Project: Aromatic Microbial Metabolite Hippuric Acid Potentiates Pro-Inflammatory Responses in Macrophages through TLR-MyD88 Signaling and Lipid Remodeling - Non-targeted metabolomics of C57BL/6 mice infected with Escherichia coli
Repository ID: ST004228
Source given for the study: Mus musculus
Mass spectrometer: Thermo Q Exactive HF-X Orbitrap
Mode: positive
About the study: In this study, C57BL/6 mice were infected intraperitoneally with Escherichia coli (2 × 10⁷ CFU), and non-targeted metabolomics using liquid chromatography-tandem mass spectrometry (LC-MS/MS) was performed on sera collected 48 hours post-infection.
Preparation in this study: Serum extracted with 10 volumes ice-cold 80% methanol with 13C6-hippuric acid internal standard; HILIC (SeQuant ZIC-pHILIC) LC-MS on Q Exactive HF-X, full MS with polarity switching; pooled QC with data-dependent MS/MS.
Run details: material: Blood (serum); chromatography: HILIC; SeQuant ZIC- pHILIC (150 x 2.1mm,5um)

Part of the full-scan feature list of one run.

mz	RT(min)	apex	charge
105.0701	5.10	1.9e5	-
336.1809	5.10	1.3e5	-
396.9167	5.10	1.3e5	-
146.1179	5.10	1.3e5	-
130.0502	5.10	1.3e5	-
113.0713	5.10	1.2e5	-
149.0965	5.13	1.2e5	-
150.0918	5.13	1.1e5	-
172.1336	5.15	2.2e6	-
244.1184	5.15	1.5e5	-
219.1960	5.15	1.4e5	-
300.2023	5.17	6.2e5	-
242.1584	5.17	1.6e5	-
147.1020	5.17	1.4e5	-
236.2225	5.17	1.1e5	-
113.0349	5.17	1.0e5	-
124.0972	5.19	2.8e6	-
101.0794	5.19	1.3e5	-
264.1599	5.21	1.9e5	-
144.1023	5.21	1.4e5	-
111.0920	5.23	1.3e5	-
268.1549	5.25	1.4e5	-
244.1912	5.25	1.3e5	-
110.1049	5.25	1.1e5	-
227.1647	5.25	1.1e5	-
190.1078	5.27	3.4e6	-
212.0900	5.27	4.6e5	-
388.2546	5.27	1.6e5	-
266.1520	5.27	1.2e5	-
365.2077	5.29	3.1e5	-
232.1184	5.29	1.1e5	-
257.1793	5.30	1.1e5	-
89.0600	5.32	1.6e6	-
212.0991	5.32	1.1e6	-
84.1262	5.32	9.5e5	-
176.1165	5.32	7.9e5	-
167.1476	5.32	1.2e5	-
314.1795	5.32	1.2e5	-
211.1335	5.32	1.1e5	-
86.1357	5.34	2.6e6	1
212.0900	5.34	5.4e5	-
215.0946	5.34	2.4e5	-
464.1443	5.34	1.2e5	-
88.0395	5.34	1.1e5	-
187.0969	5.34	1.1e5	-
137.0253	5.34	1.1e5	-
85.1362	5.36	2.7e5	-
121.0651	5.36	1.3e5	-
176.1070	5.38	1.8e5	-
200.1286	5.38	1.1e5	-
169.2575	5.40	3.6e6	1
122.0814	5.40	3.5e6	-
68.1297	5.40	1.5e6	-
66.1156	5.40	1.1e6	-
208.1913	5.40	1.3e5	-
332.1497	5.40	1.1e5	-
241.2166	5.40	1.1e5	-
177.1196	5.40	1.1e5	-
414.2457	5.42	5.4e5	-
86.1294	5.42	4.7e5	-
176.1089	5.42	3.9e5	-
175.1167	5.42	3.1e5	-
217.1405	5.42	2.3e5	-
101.0709	5.42	2.0e5	-
187.1333	5.42	1.6e5	-
166.0867	5.42	1.5e5	-
327.2017	5.42	1.5e5	-
216.1236	5.42	1.3e5	-
265.1801	5.42	1.2e5	-
394.1903	5.42	1.1e5	-
124.0972	5.44	2.9e6	-
85.1259	5.44	3.7e5	-
85.1387	5.44	3.6e5	-
176.1197	5.44	2.1e5	-
351.2200	5.44	1.4e5	-
169.0866	5.44	1.2e5	-
61.0400	5.46	2.1e6	-
152.1080	5.46	3.0e5	-
429.0893	5.46	1.1e5	-
177.1126	5.47	2.1e5	-
110.0780	5.47	1.8e5	-
212.1214	5.47	1.7e5	-
98.0780	5.47	1.6e5	-
212.1124	5.47	1.2e5	-
111.0814	5.49	2.4e6	-
178.1182	5.49	3.3e5	-
212.1284	5.49	1.1e5	-
212.1051	5.49	1.0e5	-
128.1016	5.51	1.8e6	-
83.0606	5.51	1.3e6	-
176.1094	5.51	6.3e5	-
212.0893	5.51	6.1e5	-
158.0903	5.51	3.9e5	-
387.2018	5.51	3.6e5	-
124.0856	5.51	3.1e5	-
220.0778	5.51	1.6e5	-
199.1168	5.51	1.4e5	-
98.0968	5.51	1.2e5	-
182.1908	5.51	1.1e5	-
140.0797	5.53	5.6e5	-
101.0710	5.53	2.0e5	-
165.0914	5.53	1.2e5	-
122.0815	5.55	3.7e6	-
88.0508	5.55	2.7e5	-
129.1018	5.55	2.0e5	-
174.1072	5.55	2.0e5	-
176.1227	5.55	1.4e5	-
85.1393	5.55	1.3e5	-
388.2545	5.55	1.3e5	-
176.1102	5.57	5.7e5	-
193.1440	5.57	1.9e5	-
257.1793	5.57	1.2e5	-
283.1657	5.57	1.1e5	-
212.0906	5.59	6.5e5	-
176.1184	5.59	6.2e5	-
106.0865	5.59	1.3e5	-
254.0912	5.59	1.2e5	-
145.0976	5.59	1.1e5	-
217.1075	5.61	5.1e6	-
105.0702	5.61	1.8e5	-
176.1005	5.61	1.4e5	-
197.1177	5.61	1.3e5	-
192.1235	5.61	1.2e5	-
169.0847	5.62	4.7e5	-
176.0957	5.62	1.5e5	-
331.1737	5.62	1.1e5	-
176.1334	5.64	1.2e5	-
186.1130	5.66	1.5e5	-
190.1078	5.68	4.3e6	-
122.0815	5.68	4.1e6	-
86.0603	5.68	2.1e6	-
212.0895	5.68	6.8e5	-
164.1367	5.68	1.9e5	-
142.1109	5.68	1.5e5	-
110.0716	5.68	1.1e5	-
326.3785	5.70	4.6e5	-
176.1203	5.70	2.6e5	-
194.0822	5.70	1.7e5	-
71.0494	5.70	1.4e5	-
191.1283	5.72	1.6e5	-
216.1236	5.72	1.5e5	-
406.2230	5.72	1.1e5	-
61.0399	5.74	2.6e6	-
100.0760	5.74	1.5e6	-
264.2537	5.74	1.0e5	-
83.0606	5.76	1.4e6	-
212.0594	5.78	3.7e5	-
124.0873	5.78	2.2e5	-
219.0868	5.78	1.3e5	-
128.0822	5.78	1.0e5	-
104.0791	5.79	1.2e5	-
315.1225	5.81	1.9e5	-
325.1761	5.81	1.5e5	-
132.0659	5.81	1.2e5	-
446.1204	5.81	1.1e5	-
137.1328	5.81	1.0e5	-
190.1078	5.83	5.1e6	-
124.0972	5.83	3.3e6	-
172.1336	5.83	2.3e6	-
130.1594	5.83	2.1e6	-
149.1176	5.83	1.8e6	-
75.0555	5.83	3.9e5	-
154.0727	5.85	2.5e5	-
300.1446	5.85	1.6e5	-
200.1286	5.85	1.4e5	-
137.0253	5.85	1.3e5	-
382.2010	5.85	1.3e5	-
104.0458	5.85	1.0e5	-
142.1172	5.89	4.9e5	-
213.1239	5.89	1.2e5	-
212.1649	5.89	1.1e5	-
424.1868	5.89	1.0e5	-
314.1795	5.89	1.0e5	-
205.1592	5.91	1.3e5	-
122.0815	5.93	4.7e6	-
61.0400	5.95	2.3e6	-
144.1386	5.95	2.2e5	-
169.0864	5.95	1.4e5	-
147.1019	5.97	1.6e5	-
165.0914	5.97	1.5e5	-
177.1279	5.97	1.2e5	-
124.0972	5.98	3.6e6	-
212.0899	5.98	8.6e5	-
114.0893	5.98	1.8e5	-
112.0508	5.98	1.7e5	-
143.0707	5.98	1.4e5	-
125.0600	5.98	1.3e5	-
257.1793	5.98	1.1e5	-
217.1075	6.00	5.2e6	-
214.0913	6.00	4.7e6	-
91.0545	6.00	2.2e6	-
154.0866	6.00	1.3e5	-
240.1711	6.00	1.2e5	-
216.0669	6.02	1.9e5	-
202.1078	6.02	1.3e5	-
159.0768	6.02	1.0e5	-
268.1548	6.04	1.5e5	-
234.1857	6.04	1.4e5	-
279.2323	6.04	1.2e5	-
217.1075	6.06	4.8e6	-
89.0600	6.06	1.5e6	-
212.0899	6.06	9.2e5	-
304.3003	6.06	2.1e5	-
97.0764	6.06	1.6e5	-
185.1289	6.06	1.2e5	-
251.0005	6.06	1.1e5	-
207.1597	6.06	1.1e5	-
122.0815	6.08	5.2e6	-
111.0556	6.08	3.3e5	-
147.0808	6.08	3.1e5	-
124.0872	6.08	1.8e5	-
113.0712	6.08	1.7e5	-
113.0349	6.08	1.7e5	-
199.1572	6.08	1.5e5	-
261.1602	6.08	1.4e5	-
332.3316	6.10	2.1e5	-
300.1446	6.10	1.3e5	-
181.1592	6.10	1.1e5	-
220.1336	6.10	1.1e5	-
200.1730	6.12	1.4e5	-
199.1334	6.12	1.1e5	-
212.1122	6.13	2.3e5	-
212.1066	6.13	2.0e5	-
318.1552	6.13	1.5e5	-
327.3819	6.13	1.4e5	-
151.0758	6.13	1.0e5	-
85.0763	6.15	2.6e5	-
144.1023	6.15	1.4e5	-
122.0815	6.17	5.3e6	-
180.1460	6.17	3.0e5	-
104.0789	6.17	1.3e5	-
121.0651	6.17	1.2e5	-
217.1075	6.19	5.1e6	-
210.0800	6.19	2.7e5	-
104.0622	6.19	1.8e5	-
189.1239	6.19	1.4e5	-
270.3159	6.19	1.1e5	-
61.0400	6.21	2.7e6	-
126.0917	6.21	1.5e5	-
83.0606	6.23	1.3e6	-
235.0809	6.23	2.5e5	-
98.0716	6.23	1.8e5	-
124.0872	6.23	1.8e5	-
278.2483	6.23	1.5e5	-
406.2229	6.23	1.1e5	-
212.0900	6.25	9.1e5	-
103.0869	6.25	2.2e5	-
58.0655	6.25	1.9e5	-
173.0813	6.27	1.5e6	-
227.1646	6.27	1.1e5	-
240.1711	6.27	1.1e5	-
399.2132	6.27	1.1e5	-
193.0953	6.29	3.1e5	-
194.0801	6.29	1.2e5	-
212.0898	6.30	1.1e6	-
212.0770	6.30	2.1e5	-
343.2062	6.30	1.3e5	-
119.0706	6.30	1.2e5	-
83.0606	6.32	1.2e6	-
218.1392	6.32	1.2e5	-
327.0785	6.32	1.2e5	-
136.0622	6.32	1.1e5	-
234.0775	6.34	3.4e6	-
86.0603	6.34	2.5e6	-
146.0815	6.34	1.8e5	-
236.0736	6.34	1.8e5	-
156.9910	6.34	1.7e5	-
128.0709	6.34	1.6e5	-
149.1328	6.34	1.2e5	-
178.1078	6.34	1.1e5	-
268.1547	6.34	1.1e5	-
212.0899	6.36	1.1e6	-
445.1654	6.36	3.5e5	-
101.0713	6.36	2.3e5	-
139.1322	6.36	2.1e5	-
212.1129	6.36	1.9e5	-
538.1631	6.36	1.5e5	-
114.0895	6.36	1.5e5	-
223.1699	6.36	1.2e5	-
208.1336	6.36	1.2e5	-
137.1329	6.36	1.1e5	-
124.0972	6.38	3.2e6	-
59.0607	6.38	2.0e6	-
69.0701	6.38	1.6e5	-
182.1908	6.38	1.2e5	-
98.0967	6.38	1.1e5	-
168.1234	6.40	4.3e6	-
61.0399	6.40	2.7e6	-
102.0665	6.40	4.1e5	-
74.0868	6.40	2.5e5	-
155.1295	6.40	1.9e5	-
446.1204	6.40	1.3e5	-
251.2010	6.40	1.1e5	-
155.1434	6.40	1.0e5	-
377.2513	6.42	5.3e5	-
124.0872	6.42	1.8e5	-
396.9166	6.42	1.6e5	-
199.0970	6.42	1.3e5	-
181.0863	6.42	1.3e5	-
166.0866	6.42	1.2e5	-
137.1062	6.42	1.2e5	-
382.2010	6.42	1.2e5	-
156.9811	6.42	1.2e5	-
244.2276	6.42	1.1e5	-
111.0668	6.44	5.9e5	-
350.2073	6.44	5.3e5	-
212.0775	6.44	2.3e5	-
186.1130	6.44	1.6e5	-
212.1649	6.44	1.1e5	-
138.1161	6.46	2.5e6	-
91.1072	6.46	6.8e5	-
138.1224	6.46	3.6e5	-
105.0679	6.46	1.9e5	-
217.0969	6.46	1.8e5	-
139.1247	6.46	1.8e5	-
283.1656	6.46	1.3e5	-
246.1705	6.46	1.2e5	-
139.1060	6.47	2.6e5	-
137.1128	6.47	1.7e5	-
172.1102	6.47	1.4e5	-
182.1181	6.47	1.2e5	-
188.0922	6.47	1.1e5	-
220.1335	6.47	1.0e5	-
139.1227	6.49	6.0e5	-
139.1237	6.49	2.2e5	-
58.0653	6.49	2.1e5	-
112.0872	6.51	6.9e5	-
212.1191	6.51	3.1e5	-
328.0120	6.51	1.4e5	-
252.1598	6.51	1.2e5	-
102.0553	6.51	1.1e5	-
168.1235	6.53	4.1e6	-
172.1165	6.53	1.4e6	-
87.0556	6.53	2.8e5	-
145.0975	6.53	1.5e5	-
181.1591	6.53	1.1e5	-
199.1335	6.53	1.0e5	-
124.0972	6.55	3.6e6	-
104.0792	6.55	1.5e5	-
87.0637	6.55	1.3e5	-
117.1390	6.55	1.3e5	-
117.0662	6.55	1.2e5	-
212.1132	6.57	2.6e5	-
416.0286	6.57	1.5e5	-
187.1334	6.57	1.4e5	-
297.1484	6.57	1.3e5	-
140.0111	6.57	1.2e5	-
294.2433	6.57	1.1e5	-
217.1075	6.59	5.2e6	-
59.0607	6.59	2.0e6	-
127.0757	6.59	5.0e5	-
167.1435	6.59	1.2e5	-
140.1437	6.61	2.5e5	-
277.1996	6.61	2.0e5	-
137.1329	6.61	1.1e5	-
101.0793	6.61	1.0e5	-
61.0400	6.63	2.8e6	-
130.1594	6.63	2.3e6	-
225.1237	6.63	2.0e5	-
212.1088	6.63	1.6e5	-
126.1029	6.63	1.4e5	-
192.1235	6.63	1.3e5	-
211.2001	6.63	1.3e5	-
195.0843	6.63	1.2e5	-
158.0683	6.64	2.6e6	-
59.0607	6.64	1.9e6	-
85.0763	6.64	2.1e5	-
212.1284	6.64	1.4e5	-
284.2952	6.64	1.1e5	-
155.1183	6.66	1.1e5	-
105.0746	6.68	1.8e6	-
157.0719	6.68	6.1e5	-
104.0795	6.68	1.5e5	-
124.0872	6.68	1.5e5	-
159.0768	6.68	1.5e5	-
234.1858	6.68	1.2e5	-
260.1285	6.68	1.2e5	-
268.1547	6.68	1.1e5	-
315.1588	6.70	1.3e6	1
60.0568	6.70	3.0e5	-
394.2044	6.70	2.3e5	-
210.1130	6.70	1.8e5	-
108.0602	6.70	1.6e5	-
150.1210	6.70	1.5e5	-
182.1180	6.70	1.3e5	-
211.1335	6.70	1.2e5	-
113.0712	6.70	1.2e5	-
152.1285	6.72	4.9e6	-
109.0636	6.72	3.8e6	-
168.1234	6.72	3.8e6	-
107.0657	6.72	8.2e5	-
259.0208	6.72	3.2e5	-
246.1341	6.72	2.4e5	-
234.0498	6.72	2.4e5	-
171.1166	6.72	1.3e5	-
244.1912	6.72	1.3e5	-
89.0348	6.72	1.1e5	-
223.0346	6.72	1.1e5	-
212.0985	6.74	2.6e6	-
85.1324	6.74	2.0e6	-
